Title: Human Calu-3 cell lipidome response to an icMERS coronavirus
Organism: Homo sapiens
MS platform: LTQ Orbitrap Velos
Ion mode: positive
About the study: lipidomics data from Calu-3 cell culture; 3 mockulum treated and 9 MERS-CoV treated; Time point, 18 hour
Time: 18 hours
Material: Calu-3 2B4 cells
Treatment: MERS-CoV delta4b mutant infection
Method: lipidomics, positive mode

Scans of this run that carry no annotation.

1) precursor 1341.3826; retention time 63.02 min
(509.129 7)
(581.578 8)
(764.125 8)
(774.391 15)
(796.872 18)
(802.701 7)
(837.517 10)
(856.842 35)
(891.026 12)
(894.784 17)
(959.882 7)
(962.108 10)
(989.403 6)
(1001.961 13)
(1060.140 6)
(1066.049 24)
(1091.674 13)
(1164.267 17)
(1184.270 15)
(1193.301 100)
(1194.196 23)
(1202.124 12)
(1236.852 28)
(1242.226 33)
(1256.760 6)
(1282.282 26)
(1283.283 11)
(1284.787 17)
(1297.936 6)
(1301.526 11)
(1312.282 10)
(1314.745 15)
(1323.130 41)
(1324.214 63)
(1325.444 55)
(1326.539 20)

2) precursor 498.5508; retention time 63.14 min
(479.776 100)

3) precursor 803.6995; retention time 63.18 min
(184.015 100)
(759.616 5)
(760.666 4)
(785.818 9)
(803.690 81)

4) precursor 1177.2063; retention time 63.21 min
(818.983 4)
(879.053 7)
(953.098 17)
(966.114 4)
(967.069 20)
(1040.957 100)
(1042.014 5)
(1055.124 13)
(1128.165 7)
(1129.088 80)
(1143.042 68)
(1144.298 6)
(1145.184 10)
(1160.112 5)
(1161.110 14)

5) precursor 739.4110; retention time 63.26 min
(340.026 22)
(347.407 33)
(365.407 100)
(592.700 6)
(614.665 6)
(618.704 6)
(619.719 15)
(640.741 7)
(641.697 9)
(720.615 5)
(721.927 19)
(722.563 19)

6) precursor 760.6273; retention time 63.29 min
(184.050 23)
(393.385 5)
(420.410 5)
(421.419 9)
(422.424 5)
(619.721 100)
(742.754 5)

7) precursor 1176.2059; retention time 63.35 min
(951.971 6)
(965.109 4)
(966.148 9)
(1039.153 6)
(1040.088 37)
(1054.209 8)
(1070.215 6)
(1117.165 5)
(1128.049 27)
(1141.040 8)
(1142.122 100)
(1144.207 7)
(1160.166 6)

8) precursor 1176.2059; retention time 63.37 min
(547.297 10)
(877.080 5)
(951.094 10)
(965.133 12)
(1039.014 48)
(1053.138 12)
(1069.198 6)
(1127.122 41)
(1141.055 100)
(1143.145 11)
(1157.983 8)
(1159.154 10)

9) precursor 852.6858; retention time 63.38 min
(184.074 17)
(185.077 1)
(852.691 100)

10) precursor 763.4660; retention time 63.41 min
(183.969 12)
(281.039 7)
(282.098 10)
(283.023 16)
(284.032 8)
(322.004 25)
(389.394 48)
(407.444 100)
(431.157 5)
(432.113 7)
(433.212 5)
(434.184 4)
(505.164 7)
(506.123 13)
(507.169 14)
(508.136 11)
(621.674 7)
(622.752 4)
(639.663 5)
(665.751 5)
(745.670 10)
(746.463 18)

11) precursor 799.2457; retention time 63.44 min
(184.033 24)
(658.747 4)
(738.661 7)
(739.664 100)
(740.667 43)
(755.678 4)
(780.973 6)
(781.805 10)

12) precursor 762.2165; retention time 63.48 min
(147.066 9)
(149.045 35)
(150.044 7)
(151.041 12)
(184.073 100)
(185.077 15)
(221.084 19)
(222.085 7)
(223.080 12)
(225.043 10)
(227.039 7)
(239.095 7)
(281.051 27)
(282.052 18)
(283.048 32)
(284.049 10)
(299.062 20)
(300.062 12)
(301.059 22)
(302.060 7)
(341.018 11)
(342.018 11)
(343.015 26)
(344.016 12)
(345.012 8)
(355.070 7)
(356.071 8)
(357.068 17)
(359.031 8)
(360.029 10)
(361.026 18)
(362.026 7)
(416.037 7)
(417.035 19)
(418.036 9)
(419.033 10)

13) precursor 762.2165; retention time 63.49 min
(184.016 28)
(185.086 7)
(221.106 6)
(267.070 6)
(281.026 75)
(282.046 54)
(283.037 100)
(284.042 36)
(285.033 23)
(298.947 14)
(300.003 9)
(301.026 19)
(341.048 10)
(342.054 10)
(343.040 23)
(344.059 10)
(345.069 7)
(355.094 8)
(356.099 9)
(357.172 19)
(358.094 7)
(359.112 8)
(417.076 16)
(418.057 8)
(419.085 9)
(429.099 14)
(430.121 17)
(431.109 63)
(432.119 34)
(433.108 37)
(503.212 12)
(504.245 28)
(505.191 86)
(506.188 66)
(507.144 90)
(620.777 29)

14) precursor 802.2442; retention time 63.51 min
(184.015 100)
(185.001 5)
(661.739 10)

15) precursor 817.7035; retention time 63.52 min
(184.020 100)
(185.006 26)
(186.018 9)
(799.827 26)

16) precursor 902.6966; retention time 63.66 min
(183.998 100)
(520.476 9)
(592.583 8)
(719.740 6)
(761.801 29)
(842.583 72)
(843.684 39)
(844.856 7)
(883.822 11)
(884.898 22)
(885.815 5)

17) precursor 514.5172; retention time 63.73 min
(191.147 4)
(402.342 5)
(440.494 8)
(441.363 6)
(454.295 6)
(455.340 7)
(456.192 5)
(458.477 12)
(459.554 4)
(478.527 5)
(479.456 7)
(496.399 63)
(497.548 100)
(514.523 63)

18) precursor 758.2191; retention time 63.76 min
(147.066 17)
(149.045 59)
(167.056 7)
(184.073 43)
(207.032 10)
(221.085 51)
(225.043 27)
(239.095 15)
(266.999 6)
(281.051 100)
(285.010 12)
(299.062 71)
(326.966 11)
(339.290 26)
(341.018 74)
(344.977 14)
(355.070 48)
(359.029 51)
(367.320 19)
(395.352 13)
(400.985 5)
(415.037 60)
(429.089 17)
(475.003 8)
(503.109 4)

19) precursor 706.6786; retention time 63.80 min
(183.981 11)
(453.322 5)
(454.348 6)
(579.430 48)
(580.423 100)
(607.681 6)
(630.695 7)
(648.689 7)
(688.747 13)
(689.761 6)

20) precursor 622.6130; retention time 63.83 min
(310.327 4)
(337.400 11)
(338.392 5)
(352.433 5)
(603.942 5)
(604.720 100)
(605.684 10)

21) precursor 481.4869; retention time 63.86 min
(406.493 17)
(426.501 100)
(427.390 14)

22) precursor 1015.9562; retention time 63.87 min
(404.370 8)
(406.184 10)
(429.388 8)
(563.642 9)
(676.420 9)
(707.647 16)
(708.588 19)
(744.092 7)
(786.712 8)
(791.802 9)
(830.575 7)
(838.756 7)
(839.743 9)
(845.900 6)
(853.837 14)
(855.766 6)
(857.981 7)
(886.041 9)
(892.789 8)
(896.127 7)
(927.909 15)
(929.374 8)
(931.002 21)
(931.709 12)
(941.995 14)
(954.541 8)
(956.052 38)
(956.954 13)
(957.883 27)
(970.958 8)
(980.001 12)
(980.861 15)
(998.048 100)
(998.987 22)
(999.789 9)
(1007.779 7)

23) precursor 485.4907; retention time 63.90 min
(159.105 5)
(163.113 5)
(191.167 9)
(195.135 5)
(211.047 4)
(223.128 7)
(235.194 5)
(237.182 5)
(295.226 11)
(297.280 12)
(327.117 5)
(329.276 7)
(337.278 13)
(339.268 8)
(341.168 6)
(353.279 19)
(354.270 5)
(359.328 9)
(362.449 4)
(367.267 5)
(397.244 9)
(399.307 4)
(401.464 8)
(411.360 14)
(425.376 19)
(426.374 5)
(427.394 14)
(428.463 5)
(429.432 11)
(432.426 7)
(439.396 6)
(441.354 5)
(449.332 10)
(467.409 100)
(468.395 39)
(469.328 6)

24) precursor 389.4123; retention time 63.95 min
(81.008 38)
(83.103 15)
(95.089 92)
(97.107 47)
(109.037 66)
(111.031 71)
(123.089 53)
(124.982 36)
(137.050 59)
(139.034 15)
(151.086 42)
(153.168 11)
(165.158 30)
(167.054 15)
(179.082 17)
(181.142 8)
(193.204 21)
(207.214 16)
(217.090 8)
(235.272 13)
(249.282 12)
(268.967 8)
(277.312 15)
(279.201 13)
(291.320 25)
(297.357 8)
(305.245 28)
(319.394 30)
(329.181 15)
(331.091 13)
(332.308 8)
(333.374 27)
(347.340 9)
(371.276 100)
(372.349 49)
(389.407 50)

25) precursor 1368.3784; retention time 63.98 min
(281.080 7)
(324.953 7)
(341.033 14)
(355.070 48)
(371.184 5)
(415.179 6)
(429.240 56)
(445.188 8)
(503.166 26)
(577.312 4)
(651.294 7)
(1331.859 13)
(1333.223 100)

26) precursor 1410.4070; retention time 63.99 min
(778.875 27)
(782.796 33)
(800.518 22)
(821.581 14)
(849.540 32)
(851.825 59)
(863.779 38)
(983.548 31)
(1009.569 40)
(1113.414 13)
(1122.703 71)
(1134.820 54)
(1160.112 55)
(1175.009 12)
(1191.981 20)
(1216.490 12)
(1240.663 9)
(1265.359 56)
(1281.729 37)
(1328.142 100)
(1381.562 65)
(1392.333 56)

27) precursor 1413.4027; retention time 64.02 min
(567.206 5)
(735.741 5)
(809.789 18)
(878.637 8)
(897.245 5)
(900.671 14)
(917.585 8)
(961.660 11)
(1087.602 15)
(1095.595 8)
(1124.255 6)
(1126.936 5)
(1157.696 14)
(1191.178 4)
(1232.861 9)
(1265.289 15)
(1266.303 17)
(1332.698 29)
(1395.352 36)
(1396.358 17)
(1397.330 100)
(1398.424 16)
(1413.405 61)

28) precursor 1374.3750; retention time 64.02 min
(112.062 70)
(126.872 64)
(166.921 65)
(196.882 66)
(198.217 62)
(210.160 63)
(306.151 73)
(309.278 80)
(339.800 67)
(434.183 57)
(500.247 68)
(570.857 69)
(806.114 72)
(1050.490 69)
(1359.319 100)

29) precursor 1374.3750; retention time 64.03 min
(430.181 17)
(431.240 29)
(1338.710 66)
(1339.432 100)

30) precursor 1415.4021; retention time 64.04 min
(410.118 3)
(486.207 5)
(520.553 5)
(573.824 6)
(576.382 6)
(626.624 6)
(643.213 4)
(711.807 4)
(729.978 4)
(734.664 4)
(825.544 11)
(843.511 12)
(869.339 8)
(881.799 6)
(895.481 6)
(914.747 4)
(954.794 3)
(1001.729 5)
(1106.046 5)
(1131.799 5)
(1193.340 4)
(1235.007 5)
(1251.088 3)
(1256.639 7)
(1267.233 16)
(1281.150 6)
(1327.042 11)
(1330.567 3)
(1355.617 6)
(1357.058 4)
(1372.185 7)
(1382.417 7)
(1397.196 17)
(1399.235 19)
(1400.338 11)
(1415.402 100)

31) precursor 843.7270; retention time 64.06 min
(184.023 100)
(783.802 6)
(825.850 14)

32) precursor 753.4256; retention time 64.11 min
(340.004 26)
(361.377 40)
(362.376 8)
(379.378 100)
(380.342 16)
(735.792 6)
(736.472 13)

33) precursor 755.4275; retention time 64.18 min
(291.326 4)
(340.030 20)
(341.093 11)
(342.087 20)
(361.409 42)
(362.409 20)
(363.409 26)
(379.342 100)
(380.380 47)
(381.408 77)
(695.572 5)
(737.722 24)
(738.513 41)

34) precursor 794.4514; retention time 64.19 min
(184.008 25)
(451.533 4)
(495.567 6)
(521.520 10)
(577.575 6)
(647.865 4)
(653.653 12)
(669.703 9)
(670.750 7)
(734.726 8)
(735.624 100)
(736.729 4)
(737.749 7)
(751.660 68)
(775.781 7)
(776.813 12)
(777.753 7)

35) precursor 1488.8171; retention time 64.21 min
(534.321 10)
(662.309 45)
(707.016 20)
(710.536 11)
(794.348 44)
(798.777 15)
(803.523 26)
(838.850 52)
(844.594 13)
(854.387 12)
(872.950 27)
(875.672 17)
(911.820 12)
(924.532 36)
(1044.181 39)
(1045.571 12)
(1098.099 27)
(1129.030 65)
(1185.157 18)
(1232.123 15)
(1234.643 39)
(1237.205 19)
(1238.875 13)
(1243.205 44)
(1370.731 32)
(1387.794 22)
(1391.443 20)
(1400.820 29)
(1425.888 26)
(1427.307 9)
(1427.958 10)
(1429.972 22)
(1435.620 24)
(1444.459 21)
(1470.499 100)
(1471.367 99)

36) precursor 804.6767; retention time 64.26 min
(184.073 100)
(185.077 19)
(186.078 5)
(804.677 27)

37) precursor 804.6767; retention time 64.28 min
(184.026 100)
(184.985 18)
(680.782 4)

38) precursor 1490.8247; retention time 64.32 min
(367.403 15)
(595.044 24)
(791.919 17)
(796.662 11)
(811.761 25)
(873.723 28)
(887.343 17)
(898.352 21)
(900.435 29)
(901.620 38)
(929.773 47)
(1055.124 33)
(1122.533 13)
(1189.236 13)
(1190.803 22)
(1236.720 53)
(1263.225 19)
(1291.181 17)
(1325.414 9)
(1336.833 22)
(1359.353 83)
(1371.816 32)
(1430.063 31)
(1431.210 100)
(1445.515 11)
(1455.224 27)
(1472.384 20)
(1473.180 70)
(1474.143 70)

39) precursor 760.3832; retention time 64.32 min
(184.073 100)
(760.386 17)

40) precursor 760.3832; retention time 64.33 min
(184.051 100)
(741.848 5)
